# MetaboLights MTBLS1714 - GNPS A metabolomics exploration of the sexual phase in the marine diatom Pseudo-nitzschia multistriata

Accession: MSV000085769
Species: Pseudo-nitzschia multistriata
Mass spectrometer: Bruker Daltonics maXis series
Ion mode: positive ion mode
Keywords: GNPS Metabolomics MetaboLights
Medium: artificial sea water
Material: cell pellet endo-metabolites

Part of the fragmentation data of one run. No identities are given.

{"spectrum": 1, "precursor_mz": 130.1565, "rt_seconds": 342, "peak_list": [[74.096,230],[78.997,51],[86.096,61],[130.159,1000]]}

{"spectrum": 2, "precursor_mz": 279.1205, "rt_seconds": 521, "peak_list": [[191.105,110],[233.114,38],[279.120,1000]]}

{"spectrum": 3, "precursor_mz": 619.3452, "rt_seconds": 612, "peak_list": [[99.044,166],[115.039,164],[212.916,199],[216.123,672],[225.930,188],[227.926,466],[228.910,312],[229.922,219],[243.940,223],[245.937,390],[246.921,255],[247.933,288],[248.917,167],[254.927,173],[267.941,263],[269.936,146],[274.933,220],[285.953,150],[290.927,194],[405.223,240],[540.005,141],[619.344,1000]]}

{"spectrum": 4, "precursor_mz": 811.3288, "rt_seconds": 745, "peak_list": [[409.163,1000],[410.166,235],[425.138,101],[425.157,130],[426.160,30],[427.232,39]]}

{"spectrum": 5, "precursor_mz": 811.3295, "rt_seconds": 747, "peak_list": [[409.163,1000],[410.166,186],[411.168,55],[425.157,705],[426.161,157],[427.229,70]]}

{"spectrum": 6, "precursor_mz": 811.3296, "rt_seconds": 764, "peak_list": [[409.162,1000],[410.165,253],[411.171,41],[425.137,39],[425.158,165],[426.161,49]]}

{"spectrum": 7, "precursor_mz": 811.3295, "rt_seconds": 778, "peak_list": [[409.162,1000],[410.166,234],[411.168,39],[425.138,143],[425.157,289],[426.159,69]]}

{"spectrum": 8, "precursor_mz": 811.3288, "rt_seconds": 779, "peak_list": [[409.162,1000],[410.165,240],[411.168,36],[425.137,142],[425.156,294],[426.140,37],[426.160,76]]}

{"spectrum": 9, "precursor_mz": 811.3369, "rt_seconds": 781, "peak_list": [[409.162,1000],[410.165,210],[411.169,40],[425.137,304],[425.156,533],[426.141,79],[426.159,130],[427.136,33]]}

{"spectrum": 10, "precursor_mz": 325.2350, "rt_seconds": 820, "peak_list": [[79.054,43],[91.055,104],[133.101,96],[145.101,61],[147.117,84],[213.164,60],[231.175,71],[323.220,99],[325.235,1000]]}

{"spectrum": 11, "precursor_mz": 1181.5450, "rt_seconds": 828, "peak_list": [[409.175,1000],[410.179,213],[411.181,33],[795.360,119],[796.364,51]]}

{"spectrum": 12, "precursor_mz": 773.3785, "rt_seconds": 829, "peak_list": [[71.049,49],[83.049,74],[175.016,772],[176.019,51],[227.047,41],[231.078,31],[275.068,37],[331.131,815],[332.134,132],[387.193,1000],[388.196,199]]}

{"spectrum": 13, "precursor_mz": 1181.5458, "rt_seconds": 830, "peak_list": [[409.175,1000],[410.178,210],[795.360,120],[796.363,47]]}

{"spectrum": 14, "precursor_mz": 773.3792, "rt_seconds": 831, "peak_list": [[71.049,44],[83.049,85],[175.016,812],[176.019,59],[227.047,40],[231.078,30],[275.068,37],[331.131,818],[332.134,142],[387.193,1000],[388.197,209]]}

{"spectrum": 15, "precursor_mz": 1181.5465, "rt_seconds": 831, "peak_list": [[409.175,1000],[410.179,207],[795.360,117],[796.363,52]]}

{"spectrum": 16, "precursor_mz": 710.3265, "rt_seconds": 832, "peak_list": [[81.070,39],[123.117,48],[155.032,98],[277.141,207],[278.144,38],[324.142,1000],[325.146,173],[409.175,242],[410.179,62]]}

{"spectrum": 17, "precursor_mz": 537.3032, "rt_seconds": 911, "peak_list": [[91.055,43],[119.049,263],[537.303,1000]]}

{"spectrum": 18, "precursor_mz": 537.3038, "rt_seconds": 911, "peak_list": [[91.055,29],[119.050,204],[537.303,1000]]}

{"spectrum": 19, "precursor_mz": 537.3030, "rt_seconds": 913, "peak_list": [[91.055,34],[119.049,202],[537.304,1000]]}

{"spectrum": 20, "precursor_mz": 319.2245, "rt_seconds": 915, "peak_list": [[91.054,69],[117.070,44],[317.209,123],[319.225,1000]]}

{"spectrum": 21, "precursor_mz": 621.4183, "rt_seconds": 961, "peak_list": [[212.916,42],[225.932,36],[227.926,75],[228.910,52],[243.940,31],[245.937,49],[246.921,25],[247.934,29],[267.942,35],[274.933,27],[540.007,26],[621.418,1000]]}

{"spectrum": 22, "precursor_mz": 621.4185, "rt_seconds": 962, "peak_list": [[210.920,36],[212.916,50],[225.931,56],[227.927,95],[228.911,77],[229.921,68],[243.940,36],[245.937,77],[246.922,60],[247.933,56],[267.942,45],[269.937,38],[621.418,1000]]}

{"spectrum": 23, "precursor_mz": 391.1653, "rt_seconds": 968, "peak_list": [[335.102,244],[336.106,50],[391.165,1000]]}

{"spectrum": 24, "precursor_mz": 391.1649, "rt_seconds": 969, "peak_list": [[279.039,30],[335.102,243],[336.106,50],[389.266,22],[391.165,1000]]}

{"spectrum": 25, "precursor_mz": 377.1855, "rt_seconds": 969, "peak_list": [[309.123,297],[310.128,53],[321.124,31],[375.252,30],[377.185,1000]]}

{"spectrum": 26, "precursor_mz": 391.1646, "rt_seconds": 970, "peak_list": [[279.039,30],[335.102,240],[336.105,39],[353.114,15],[391.165,1000]]}

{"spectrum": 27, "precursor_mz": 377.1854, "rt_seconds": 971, "peak_list": [[309.123,272],[310.125,32],[321.123,25],[375.252,29],[377.185,1000]]}

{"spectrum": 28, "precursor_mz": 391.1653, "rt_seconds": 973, "peak_list": [[207.032,59],[223.063,57],[335.102,233],[391.165,1000]]}

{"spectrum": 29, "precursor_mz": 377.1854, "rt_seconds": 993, "peak_list": [[375.254,45],[377.186,1000]]}

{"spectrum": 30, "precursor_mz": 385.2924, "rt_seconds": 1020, "peak_list": [[147.117,40],[383.313,28],[385.292,1000]]}

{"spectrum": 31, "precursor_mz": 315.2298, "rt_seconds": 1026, "peak_list": [[315.163,178],[315.230,1000]]}

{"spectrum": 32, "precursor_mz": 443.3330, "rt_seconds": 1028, "peak_list": [[357.262,22],[375.252,24],[443.334,1000]]}

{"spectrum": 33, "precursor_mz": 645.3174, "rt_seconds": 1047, "peak_list": [[184.074,175],[545.229,68],[573.223,54],[645.316,1000]]}

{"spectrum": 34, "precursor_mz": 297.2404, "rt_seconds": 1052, "peak_list": [[81.070,47],[297.241,1000]]}

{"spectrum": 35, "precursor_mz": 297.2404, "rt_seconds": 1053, "peak_list": [[109.102,23],[297.240,1000]]}

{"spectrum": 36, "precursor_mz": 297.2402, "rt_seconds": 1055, "peak_list": [[109.101,49],[297.240,1000]]}

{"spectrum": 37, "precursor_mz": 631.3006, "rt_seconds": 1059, "peak_list": [[531.212,66],[559.207,52],[561.215,29],[631.300,1000]]}

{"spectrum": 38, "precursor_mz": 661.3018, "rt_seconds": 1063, "peak_list": [[181.026,25],[184.074,9],[455.135,24],[561.213,33],[562.216,10],[605.240,28],[606.243,8],[659.286,80],[661.302,1000]]}

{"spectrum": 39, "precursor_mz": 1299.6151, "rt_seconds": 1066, "peak_list": [[455.136,311],[456.140,61],[605.241,245],[606.244,75],[633.308,34],[661.303,1000],[662.307,362],[663.310,73]]}

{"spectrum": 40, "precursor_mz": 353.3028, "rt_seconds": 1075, "peak_list": [[353.303,1000]]}

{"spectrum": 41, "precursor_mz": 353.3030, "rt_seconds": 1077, "peak_list": [[353.303,1000]]}

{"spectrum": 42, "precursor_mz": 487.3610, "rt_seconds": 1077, "peak_list": [[277.141,199],[278.146,49],[487.360,1000]]}

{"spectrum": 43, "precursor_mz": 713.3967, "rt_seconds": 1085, "peak_list": [[177.089,42],[191.104,73],[202.135,99],[273.145,74],[284.137,47],[299.161,47],[337.178,48],[339.193,51],[342.181,64],[351.193,173],[352.196,58],[355.189,94],[368.196,213],[369.201,105],[385.198,40],[421.236,51],[433.236,47],[434.242,58],[559.302,144],[560.306,56],[653.380,60],[713.401,1000]]}

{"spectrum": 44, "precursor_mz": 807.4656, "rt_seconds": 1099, "peak_list": [[91.055,25],[105.070,17],[184.074,23],[489.247,55],[559.288,15],[805.448,14],[807.465,1000]]}

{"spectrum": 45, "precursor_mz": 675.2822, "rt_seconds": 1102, "peak_list": [[149.096,10],[349.211,161],[350.215,42],[673.302,68],[675.282,1000]]}

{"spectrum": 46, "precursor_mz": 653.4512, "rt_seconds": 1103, "peak_list": [[83.049,99],[147.117,39],[205.159,32],[349.212,1000],[350.215,213],[541.175,133],[597.238,588],[598.240,166]]}

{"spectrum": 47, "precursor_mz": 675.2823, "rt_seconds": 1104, "peak_list": [[349.212,279],[350.215,45],[673.303,59],[675.282,1000]]}

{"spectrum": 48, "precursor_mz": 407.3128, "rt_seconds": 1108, "peak_list": [[291.230,38],[405.204,57],[405.298,41],[405.334,152],[407.314,1000]]}

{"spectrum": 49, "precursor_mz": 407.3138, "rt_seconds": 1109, "peak_list": [[405.298,29],[405.334,111],[407.313,1000]]}

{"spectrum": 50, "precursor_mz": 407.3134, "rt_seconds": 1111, "peak_list": [[405.299,45],[405.335,104],[407.314,1000]]}

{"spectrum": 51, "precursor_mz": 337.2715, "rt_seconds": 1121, "peak_list": [[337.211,17],[337.236,115],[337.272,1000]]}

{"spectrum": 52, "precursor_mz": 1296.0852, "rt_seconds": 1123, "peak_list": [[659.287,1000],[659.789,30],[660.291,375],[661.294,79],[977.436,226],[977.938,248],[978.439,158],[978.941,63]]}

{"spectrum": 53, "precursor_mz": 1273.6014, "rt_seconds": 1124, "peak_list": [[147.117,64],[239.047,94],[295.109,36],[337.024,585],[338.027,68],[393.086,427],[394.090,67],[469.118,155],[470.121,36],[525.180,421],[526.183,114],[581.243,497],[582.246,153],[637.305,1000],[638.308,442],[639.311,95],[1273.602,140]]}

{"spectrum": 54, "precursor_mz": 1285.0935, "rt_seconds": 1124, "peak_list": [[147.117,41],[239.047,50],[337.023,337],[338.027,40],[393.086,265],[394.090,41],[469.117,101],[525.179,316],[526.183,92],[581.241,429],[582.245,140],[583.247,32],[637.305,712],[638.308,260],[639.311,57],[659.286,1000],[660.290,359],[661.292,80],[1273.601,165],[1274.604,128],[1275.609,52]]}

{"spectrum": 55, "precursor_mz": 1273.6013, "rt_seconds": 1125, "peak_list": [[83.049,30],[147.117,75],[239.047,107],[295.110,42],[337.024,660],[338.027,76],[393.086,476],[394.090,76],[469.118,175],[470.121,41],[525.180,465],[526.184,126],[581.243,540],[582.246,174],[583.249,32],[637.306,1000],[638.309,471],[639.312,98],[1273.603,151]]}

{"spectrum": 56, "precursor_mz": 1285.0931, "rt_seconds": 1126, "peak_list": [[147.117,39],[239.047,53],[337.024,324],[338.027,37],[393.086,248],[394.090,44],[469.117,90],[525.180,318],[526.183,83],[581.242,447],[582.246,137],[637.305,725],[638.308,278],[639.311,56],[659.287,1000],[660.290,351],[661.293,82],[1273.603,161],[1274.605,127],[1275.610,48]]}

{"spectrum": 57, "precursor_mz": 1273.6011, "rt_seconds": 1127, "peak_list": [[147.117,65],[239.047,93],[295.109,35],[337.024,574],[338.027,68],[393.086,415],[394.090,64],[469.117,157],[470.121,32],[525.180,412],[526.183,111],[581.242,486],[582.246,146],[637.306,1000],[638.309,420],[639.312,84],[1273.603,137]]}

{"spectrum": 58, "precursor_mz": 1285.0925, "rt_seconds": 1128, "peak_list": [[147.117,37],[239.047,54],[337.024,349],[338.027,45],[393.086,268],[394.089,51],[469.117,103],[525.180,314],[526.183,90],[581.243,429],[582.246,149],[637.305,711],[638.309,264],[639.312,67],[659.287,1000],[660.291,372],[661.293,69],[1273.602,158],[1274.605,114],[1275.609,50]]}

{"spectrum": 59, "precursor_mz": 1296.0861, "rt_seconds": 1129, "peak_list": [[659.287,1000],[660.291,367],[661.294,80],[977.437,219],[977.938,242],[978.440,146],[978.941,64]]}

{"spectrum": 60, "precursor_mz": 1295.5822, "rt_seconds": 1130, "peak_list": [[659.287,1000],[659.788,30],[660.290,361],[661.293,76],[977.436,227],[977.938,248],[978.440,146],[978.941,51],[1295.584,125]]}
